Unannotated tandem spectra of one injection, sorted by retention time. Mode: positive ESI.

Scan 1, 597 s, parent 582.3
149.9;4,159.0;5,227.0;7,232.2;5,298.9;4,306.9;4,308.9;5,311.3;4,430.9;9,444.9;5,447.9;13,468.8;4,532.5;6,538.0;4,540.7;4,572.4;6,572.8;5,575.0;5,579.6;4,579.8;5,580.4;6,582.4;100

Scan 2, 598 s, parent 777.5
159.0;11,172.5;7,175.1;7,201.0;11,202.0;7,227.0;13,232.1;9,255.1;7,294.9;7,313.3;8,343.8;9,351.1;8,371.2;7,447.3;7,492.9;7,507.3;7,524.6;8,527.8;8,640.5;7,645.8;7,777.4;7,777.6;100

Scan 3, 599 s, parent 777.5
159.0;13,173.1;8,226.9;14,294.9;8,306.9;8,313.3;9,343.1;8,350.8;9,385.2;8,394.9;10,430.9;8,446.9;8,466.5;8,495.3;8,496.3;9,508.1;9,522.6;10,523.6;9,524.6;9,709.3;10,775.1;8,777.6;100

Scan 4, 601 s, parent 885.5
55.2;2,143.3;2,159.0;2,227.0;3,280.3;2,301.1;3,410.5;6,412.5;2,413.3;35,414.3;18,415.3;4,494.6;17,495.3;100,495.6;10,496.3;32,496.4;3,497.3;10,513.3;2,514.3;3,653.8;2,677.8;2,885.6;4

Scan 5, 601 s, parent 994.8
159.0;3,196.0;3,211.1;4,227.0;14,315.3;4,361.9;5,362.9;7,392.8;4,431.6;3,495.3;4,518.4;5,520.6;6,522.5;4,522.6;100,523.6;39,524.6;8,524.8;4,540.7;3,544.3;3,605.5;3,994.9;8,995.0;4

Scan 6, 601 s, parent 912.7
159.0;3,198.0;3,227.0;7,309.5;3,313.3;3,371.8;3,397.4;4,423.1;4,433.0;4,495.3;6,522.6;100,523.6;38,524.6;14,556.9;5,605.3;3,606.0;3,608.9;3,782.1;3,909.6;4,910.7;7,912.9;3,913.1;3

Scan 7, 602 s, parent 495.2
120.1;2,145.9;2,159.0;4,227.0;8,242.3;3,288.9;2,291.0;2,294.9;2,323.7;2,344.4;2,361.3;2,362.9;2,414.3;2,454.8;3,468.9;2,490.4;3,490.7;3,492.5;3,495.0;2,495.2;2,495.3;100,495.6;26

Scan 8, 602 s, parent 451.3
159.0;6,164.1;5,172.6;4,200.9;4,226.9;4,276.8;4,320.9;4,360.8;3,370.8;4,383.8;4,413.3;40,413.7;4,414.3;7,430.3;4,446.0;4,451.3;4,451.4;100

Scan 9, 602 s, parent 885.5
56.1;9,159.0;15,201.0;10,217.9;10,227.0;22,243.9;9,263.3;11,301.1;12,412.5;10,413.3;52,414.3;14,452.4;13,453.4;11,494.6;63,495.3;100,495.6;26,496.2;10,496.3;59,496.6;10,883.5;12,885.6;10,885.6;14

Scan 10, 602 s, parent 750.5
95.9;3,189.0;4,228.0;4,262.9;5,301.1;11,338.0;3,371.2;3,389.6;4,411.5;3,411.5;3,413.3;100,414.3;16,454.4;4,508.6;4,587.5;4,592.8;3,709.4;7,710.4;3,711.4;11,746.3;3,748.2;4,750.5;8

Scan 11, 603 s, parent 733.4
159.0;8,221.2;8,226.9;10,252.9;8,254.3;9,263.1;8,304.1;10,306.9;9,418.2;9,494.6;14,496.3;9,498.9;8,506.3;9,522.6;13,523.6;8,526.8;9,554.7;9,666.4;9,669.4;8,730.6;10,730.6;9,733.5;100

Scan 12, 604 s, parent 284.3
79.0;1,105.1;1,111.1;1,116.1;1,126.1;1,163.2;1,168.2;1,217.1;1,218.9;1,230.1;1,245.9;1,250.0;1,251.2;1,263.1;1,266.3;1,266.3;1,284.1;1,284.3;1,284.3;100

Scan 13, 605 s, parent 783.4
159.0;13,175.1;12,185.0;11,204.0;13,243.9;11,291.2;10,301.1;15,364.0;10,372.4;11,385.2;22,411.4;14,413.3;11,415.1;11,430.9;10,442.9;13,451.4;11,457.2;12,497.3;16,498.3;28,522.6;14,569.3;16,783.5;100

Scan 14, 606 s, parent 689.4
135.1;11,228.9;9,303.1;9,362.9;9,400.8;8,407.4;11,449.9;9,472.9;8,498.9;9,522.2;10,522.6;8,534.2;9,554.9;9,556.8;10,621.8;9,627.4;8,685.4;9,686.5;12,687.0;11,687.9;10,689.0;8,689.5;100

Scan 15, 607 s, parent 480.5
111.1;4,135.0;4,141.0;3,158.6;4,172.1;3,184.9;3,213.8;3,226.9;3,228.0;3,228.3;4,242.7;4,296.6;4,302.1;4,336.2;4,345.2;4,373.2;4,411.2;4,413.3;10,441.3;3,464.5;3,480.5;100,480.9;3

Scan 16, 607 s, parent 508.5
159.0;8,222.9;6,227.0;11,256.2;6,306.9;6,344.2;6,371.2;5,391.9;7,411.5;4,438.2;5,439.1;8,463.2;5,490.5;5,492.5;6,506.2;5,506.4;9,508.5;5,508.6;100,508.7;6

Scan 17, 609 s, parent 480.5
193.1;6,229.3;7,241.3;6,242.3;5,249.4;6,256.3;7,316.1;6,365.9;5,411.0;7,413.3;4,463.4;5,477.3;5,480.6;100

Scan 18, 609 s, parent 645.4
159.0;8,201.1;10,226.9;16,250.9;8,301.2;9,306.9;8,310.3;11,350.9;10,371.2;16,431.9;8,511.0;10,511.8;9,525.3;11,573.4;12,576.5;16,611.4;8,613.4;8,614.9;9,629.7;10,642.4;11,643.4;12,645.5;100

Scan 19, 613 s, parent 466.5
226.9;4,227.0;4,235.1;3,243.3;4,243.9;3,262.9;4,272.9;4,352.8;4,382.0;3,397.0;3,397.2;3,419.3;3,428.3;3,435.8;3,436.9;4,463.3;5,466.2;4,466.3;3,466.3;11,466.4;5,466.5;100,466.8;15

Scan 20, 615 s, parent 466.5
127.2;3,160.0;3,227.0;5,256.1;3,264.9;3,329.2;3,331.9;3,339.5;3,353.8;3,370.6;3,374.8;3,397.3;3,399.6;3,427.3;3,440.2;4,444.2;3,456.5;4,463.8;3,464.2;3,466.3;14,466.5;100,466.8;7

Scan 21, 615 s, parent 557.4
173.0;10,184.9;7,209.3;8,284.2;10,312.9;7,316.3;10,354.9;7,362.9;7,420.9;8,493.0;7,513.4;7,536.5;7,553.9;8,554.3;10,554.4;9,554.5;10,554.9;7,555.3;8,555.4;13,555.6;9,557.4;100,557.6;7

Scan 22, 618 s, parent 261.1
47.1;6,92.3;7,103.4;6,109.1;5,112.1;5,129.0;8,162.2;5,179.0;6,179.0;5,180.0;5,181.4;5,193.0;5,223.1;6,243.1;6,259.1;4,259.3;5,261.1;100

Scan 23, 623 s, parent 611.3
69.5;2,201.0;2,215.1;2,227.0;2,243.7;2,272.2;5,272.7;3,273.2;2,277.5;2,309.2;2,379.9;2,397.4;2,406.9;2,472.9;2,515.9;2,598.8;2,608.9;2,609.1;3,609.3;2,609.6;2,611.4;100,611.6;2

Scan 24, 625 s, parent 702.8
107.4;11,159.0;32,227.0;83,244.9;10,247.9;8,274.2;12,360.3;10,362.3;10,362.9;21,367.1;8,388.8;9,430.9;100,431.9;10,498.9;27,522.5;9,566.9;34,634.9;13,640.8;8,645.0;8,702.5;9,702.6;11,702.9;13

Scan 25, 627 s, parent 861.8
143.1;8,227.0;28,228.0;15,300.9;8,317.9;8,320.9;10,354.4;8,362.4;10,378.9;8,382.3;12,439.2;8,457.9;8,522.6;100,523.6;26,524.6;12,524.8;10,662.8;10,792.4;9,792.5;9,816.7;8,840.8;10,861.6;9

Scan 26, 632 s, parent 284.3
112.1;2,119.0;2,128.0;2,132.9;2,144.1;3,147.1;3,153.1;3,215.4;2,226.3;3,243.9;3,244.3;2,255.6;2,263.9;2,265.2;2,266.3;2,268.3;2,269.2;2,279.0;3,279.9;2,282.3;2,284.0;2,284.3;100

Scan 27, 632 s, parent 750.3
159.0;7,242.9;5,252.9;5,253.1;5,289.1;5,291.2;6,311.9;8,317.2;7,387.2;6,398.2;5,512.5;5,524.8;9,584.6;6,708.4;5,709.4;100,710.4;38,711.4;59,712.4;12,712.5;5,739.0;5,747.8;5,750.5;6

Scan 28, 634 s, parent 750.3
200.9;7,226.9;23,239.8;6,243.9;6,362.9;10,371.2;9,419.7;6,441.3;6,447.9;8,653.3;7,693.3;10,695.3;15,700.7;7,704.4;6,709.4;100,710.4;60,711.4;75,712.3;7,712.4;21,713.4;8,746.8;12,748.4;6

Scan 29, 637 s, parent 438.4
44.9;1,108.0;1,175.1;1,214.3;1,232.5;1,241.3;1,257.2;1,277.2;1,321.9;2,326.8;1,371.2;8,372.2;2,373.2;1,402.3;1,406.2;1,409.9;1,425.6;1,436.4;2,438.1;1,438.3;1,438.3;2,438.5;100

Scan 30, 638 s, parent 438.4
116.1;1,161.0;1,214.3;2,216.3;1,226.9;1,227.0;1,231.1;1,260.9;1,371.2;3,374.0;1,377.0;1,398.3;1,399.9;1,412.0;1,431.2;1,435.7;1,436.3;1,436.5;1,438.2;1,438.3;1,438.4;1,438.5;100

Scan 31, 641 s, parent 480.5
206.0;11,228.3;9,242.2;7,325.3;7,344.8;8,373.4;7,380.6;7,412.1;7,433.0;7,437.9;7,441.3;6,442.3;10,478.4;8,480.4;6,480.5;100

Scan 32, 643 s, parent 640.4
115.1;3,227.0;8,232.2;3,301.2;3,370.0;3,371.2;4,413.5;3,430.9;4,505.9;3,524.3;3,591.2;3,604.9;3,607.2;4,619.5;3,633.3;3,638.0;3,640.1;5,640.2;4,640.4;3,640.4;100,640.5;4,640.7;4

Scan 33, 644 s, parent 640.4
159.0;3,201.0;3,226.9;5,229.3;3,252.9;3,311.3;3,350.8;3,362.9;3,377.9;3,430.9;5,440.2;3,494.6;3,498.9;3,577.4;3,608.4;3,637.6;3,638.0;3,638.5;6,640.3;3,640.4;5,640.4;100,640.6;3

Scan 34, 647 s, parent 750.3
135.0;1,159.0;2,227.0;4,362.9;1,430.9;1,580.2;1,631.4;1,653.3;1,656.3;1,693.3;4,694.4;2,695.3;2,709.4;100,710.4;55,711.4;53,712.2;1,712.4;21,713.4;5,746.8;2,747.5;1,747.8;2,750.4;3

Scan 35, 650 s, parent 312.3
106.9;5,133.2;4,159.0;5,162.9;5,185.9;5,204.5;4,204.9;5,238.2;5,240.2;5,242.9;5,244.0;5,257.5;5,267.1;5,269.0;5,269.1;5,289.9;5,296.3;6,310.1;4,310.2;5,310.3;7,312.2;4,312.3;100

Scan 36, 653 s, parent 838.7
84.4;7,100.3;8,115.0;7,159.0;9,161.0;7,165.3;7,219.6;6,227.0;100,342.2;7,362.9;19,392.3;7,430.9;10,447.3;7,498.9;14,565.6;8,566.9;14,634.9;15,661.5;7,667.4;10,702.9;20,771.6;7,835.7;8

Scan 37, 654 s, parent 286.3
108.9;4,141.2;3,145.7;4,161.4;6,187.1;4,192.9;4,195.7;3,196.9;4,203.0;5,217.1;4,218.9;5,232.9;4,264.9;5,268.3;4,272.1;4,284.3;5,284.3;20,284.3;7,286.1;4,286.3;100

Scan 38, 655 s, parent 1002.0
72.9;7,216.9;7,227.0;52,252.8;7,300.9;7,362.9;14,375.1;7,389.7;8,433.3;7,456.8;11,494.6;100,495.5;11,495.6;50,502.2;8,524.8;7,566.9;9,593.3;7,642.7;7,796.8;9,847.1;7,851.8;8,901.8;8

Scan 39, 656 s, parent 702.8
159.0;22,227.0;64,289.1;7,294.9;6,310.0;5,321.3;5,346.2;6,362.9;26,364.9;6,373.3;5,430.9;100,431.9;10,498.9;20,566.9;16,567.9;8,633.5;5,634.9;8,636.4;5,670.0;5,702.4;5,702.7;5,702.9;7

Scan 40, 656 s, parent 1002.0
159.0;9,226.9;19,232.9;5,315.8;5,320.9;6,336.9;5,339.2;6,362.9;6,388.8;10,389.7;5,397.2;5,447.9;5,456.8;7,494.6;100,495.6;26,657.4;5,669.4;5,796.8;5,907.8;5,932.8;7,933.7;5,998.7;5

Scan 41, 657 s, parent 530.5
153.0;2,159.0;11,180.6;3,227.0;28,242.9;3,275.1;3,292.2;3,295.0;3,327.0;2,358.1;3,362.9;3,395.0;2,430.9;3,457.6;3,495.3;3,495.8;2,528.3;3,528.6;4,528.7;3,530.3;4,530.4;4,530.5;100

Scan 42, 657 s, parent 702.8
159.0;28,168.3;10,187.0;8,189.2;9,227.0;100,245.0;8,292.0;8,346.2;8,362.9;34,430.9;30,431.9;10,498.9;15,522.6;10,557.5;8,566.9;12,568.9;12,634.9;9,636.4;9,669.5;13,699.0;11,700.0;8,702.9;8

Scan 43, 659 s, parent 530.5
159.0;7,161.0;3,188.1;3,204.4;3,227.0;31,305.2;3,329.2;3,362.9;5,373.3;3,379.8;3,382.3;3,403.1;3,430.9;3,430.9;7,496.0;3,496.3;5,512.9;3,527.4;3,528.6;3,530.3;3,530.4;3,530.5;100

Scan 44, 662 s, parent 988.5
135.0;9,137.0;10,226.9;47,276.9;12,342.2;12,343.2;17,344.2;9,362.9;14,430.9;11,439.2;10,483.6;9,494.6;16,547.3;9,566.9;8,622.2;9,709.4;100,710.4;59,711.4;64,712.4;23,714.0;11,985.0;9,988.7;52

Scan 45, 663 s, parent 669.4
115.1;3,164.9;2,226.9;14,252.9;4,283.3;4,311.3;3,349.8;3,352.8;3,362.9;7,430.9;12,431.9;6,498.9;3,534.9;3,624.8;3,635.9;2,658.5;3,667.0;5,667.4;3,667.5;3,667.5;3,669.5;100,669.6;3

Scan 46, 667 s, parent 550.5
133.0;3,142.9;3,227.0;5,295.3;3,298.8;3,307.1;5,364.2;3,441.2;7,442.3;3,475.3;6,491.3;3,497.3;100,498.3;24,499.3;6,508.5;28,509.6;5,515.3;3,518.8;3,530.5;3,548.5;4,548.8;3,550.6;10

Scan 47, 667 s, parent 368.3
68.0;3,136.4;3,202.4;3,235.1;3,252.9;4,267.2;3,270.3;3,282.3;86,283.3;13,298.3;4,308.3;13,309.3;4,309.4;3,312.9;3,326.3;71,327.3;11,331.4;3,338.9;3,351.3;3,368.2;3,368.4;100,368.4;10

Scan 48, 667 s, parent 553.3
141.5;4,148.0;4,254.3;4,284.3;5,309.3;4,352.9;4,385.2;5,441.2;22,497.2;4,497.3;100,498.3;49,499.3;9,508.5;17,509.6;6,534.6;4,550.6;12,551.4;6,551.5;4,551.6;5,551.6;6,553.0;4,553.4;7

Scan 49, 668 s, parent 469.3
56.4;5,151.8;5,180.3;7,200.9;8,232.9;5,237.0;5,298.9;5,329.2;6,336.8;5,400.8;6,404.9;5,405.0;5,412.3;5,421.4;7,465.5;7,466.3;8,466.5;18,467.2;5,467.3;13,467.4;6,467.5;17,469.3;100

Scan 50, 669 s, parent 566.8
142.9;9,159.0;45,218.1;10,227.0;100,228.0;18,294.9;29,310.3;9,311.3;9,362.9;100,363.0;9,363.9;16,364.9;10,425.1;9,430.9;44,431.9;11,469.3;13,498.9;10,530.5;9,564.6;28,564.8;9,565.3;12,566.6;9

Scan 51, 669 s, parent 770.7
92.4;11,122.1;10,158.4;10,159.0;22,185.4;10,226.9;100,228.0;13,360.9;15,362.9;13,364.0;11,417.0;26,430.9;40,431.9;11,441.3;11,473.1;16,498.9;41,566.9;28,591.5;12,601.0;10,634.9;15,687.9;10,770.8;10

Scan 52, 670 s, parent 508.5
116.1;1,156.7;1,195.2;1,226.9;3,256.3;8,257.3;2,275.7;1,284.3;5,285.1;1,285.3;1,306.9;2,371.2;2,414.8;2,439.2;2,441.3;2,445.6;1,469.3;10,470.3;3,471.3;2,506.6;1,508.4;2,508.5;100

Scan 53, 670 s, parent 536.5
142.9;12,226.9;5,228.2;6,254.3;10,263.2;5,284.3;6,285.3;12,453.8;5,465.8;9,467.3;7,469.3;19,470.3;5,492.6;11,494.5;7,508.6;5,532.9;6,533.4;10,534.3;5,534.6;10,534.6;6,536.3;5,536.6;100

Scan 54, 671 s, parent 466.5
159.0;10,160.0;12,179.0;11,223.0;9,227.0;26,266.0;11,269.0;12,325.8;9,352.8;19,368.2;9,397.2;10,433.1;12,435.8;9,450.8;9,463.3;20,463.4;10,463.8;12,464.4;9,464.5;23,466.3;9,466.5;100,466.8;9

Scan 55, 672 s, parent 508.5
227.0;2,242.9;1,256.3;2,284.3;4,307.1;1,313.3;1,325.4;1,340.4;1,371.2;3,381.9;2,388.9;1,424.6;1,439.1;3,469.3;11,470.3;3,485.3;1,505.3;1,506.6;2,508.4;1,508.5;1,508.5;100,508.7;1

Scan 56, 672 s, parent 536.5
116.1;6,142.9;7,144.9;8,159.1;6,227.0;10,227.2;6,266.0;5,270.3;6,284.3;16,285.3;6,285.3;5,329.2;5,337.8;5,469.3;13,489.8;9,510.3;5,513.8;6,533.4;7,533.8;9,534.4;7,534.6;10,536.6;100

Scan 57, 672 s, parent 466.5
116.1;10,159.0;12,227.0;31,266.0;11,268.3;10,285.4;9,352.8;9,385.2;7,392.2;10,401.0;9,456.4;9,463.3;6,463.8;8,464.3;9,464.5;8,464.5;39,466.3;20,466.5;15,466.5;100,466.8;13

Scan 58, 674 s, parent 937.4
159.0;6,227.0;34,320.5;5,362.9;6,430.9;5,494.0;5,494.6;42,494.8;5,495.6;13,496.6;8,503.2;10,505.3;5,509.2;5,542.2;7,702.9;6,703.9;5,770.9;7,907.5;7,933.6;5,934.6;9,937.5;100,937.7;6

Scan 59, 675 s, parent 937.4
89.9;4,159.0;7,227.0;38,338.6;4,362.9;4,430.9;8,494.6;68,495.6;18,496.6;5,498.9;11,503.2;6,505.3;4,527.2;5,542.2;5,566.9;8,634.9;6,702.9;6,770.8;5,906.5;4,933.5;5,935.6;5,937.5;100

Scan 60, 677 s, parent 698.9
49.8;10,159.0;14,215.2;8,226.9;100,265.5;9,362.9;18,363.9;9,430.7;8,430.9;45,498.7;8,498.9;16,566.9;29,567.2;9,634.9;8,634.9;29,636.4;8,661.5;10,683.0;9,695.0;9,696.6;8,698.5;41,699.0;41

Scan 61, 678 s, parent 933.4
214.1;17,227.0;73,271.1;20,362.9;30,390.8;22,447.9;26,466.2;17,503.3;100,504.3;37,505.3;17,527.2;17,528.2;17,605.3;18,645.3;18,888.8;20,900.5;22,901.6;17,906.5;23,907.5;29,930.9;22,931.6;32,933.6;50

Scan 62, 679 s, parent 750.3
159.0;3,227.0;8,271.3;2,469.3;3,494.6;4,495.6;3,634.9;2,653.3;2,693.4;4,695.3;3,709.4;100,709.5;3,710.4;49,711.4;52,712.4;20,713.4;4,714.4;3,746.9;5,747.5;3,747.6;2,747.8;8,750.4;3

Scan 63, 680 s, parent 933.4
159.0;21,227.0;89,320.9;51,322.1;26,362.9;38,430.9;26,465.2;24,481.6;22,503.3;100,504.2;33,505.3;28,520.3;23,586.2;23,592.8;29,621.3;37,634.9;28,692.3;22,702.9;30,789.3;22,906.5;32,931.6;28,933.6;25

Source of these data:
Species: Cyanobacteria
Mass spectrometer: maXis
Preparation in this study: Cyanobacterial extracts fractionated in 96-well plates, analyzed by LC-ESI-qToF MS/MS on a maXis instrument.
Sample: method: LC-ESI-qToF MS/MS, maXis
Project: Cyanobacteria
